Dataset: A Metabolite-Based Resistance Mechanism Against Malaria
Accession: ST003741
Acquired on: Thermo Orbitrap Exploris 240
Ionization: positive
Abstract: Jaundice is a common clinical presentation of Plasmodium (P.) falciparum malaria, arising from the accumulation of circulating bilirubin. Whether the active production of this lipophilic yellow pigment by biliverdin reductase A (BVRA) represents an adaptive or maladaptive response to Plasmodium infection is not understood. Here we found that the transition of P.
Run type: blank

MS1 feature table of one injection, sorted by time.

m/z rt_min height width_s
268.1035 3.38 9.2e3 9
477.3089 3.40 1.1e4 7
378.3570 3.40 1.0e4 80
144.0765 3.40 9.5e3 10
398.2740 3.40 9.1e3 23
324.2374 3.43 1.2e4 271
332.2063 3.43 9.5e3 6
96.9215 3.44 9.5e3 66
454.3730 3.47 1.1e4 184
296.2061 3.47 1.0e4 25
258.1695 3.47 9.3e3 29
385.2982 3.49 1.2e4 12
686.1992 3.49 9.6e3 27
91.0056 3.50 1.3e4 68
187.0573 3.52 1.4e4 14
498.3991 3.52 9.6e3 47
342.2114 3.52 9.3e3 24
81.0445 3.57 9.2e4 4
126.1023 3.57 7.3e4 4
113.0706 3.57 6.5e4 4
153.1131 3.57 3.2e4 12
86.0836 3.57 3.1e4 5
102.0740 3.57 1.1e4 27
210.1115 3.57 1.1e4 27
300.2276 3.57 1.0e4 7
183.1001 3.57 9.5e3 10
103.0863 3.58 7.1e4 5
112.0866 3.58 3.7e4 4
68.0493 3.58 2.2e4 7
96.0679 3.58 2.1e4 7
99.0743 3.58 1.7e4 20
229.2715 3.58 1.1e4 106
412.2897 3.58 9.1e3 23
146.1172 3.60 9.5e3 14
186.1120 3.60 9.4e3 16
312.3255 3.63 1.0e4 73
112.0177 3.63 9.2e3 15
502.3470 3.64 1.8e4 72
105.1101 3.64 1.1e4 17
340.2322 3.64 1.1e4 17
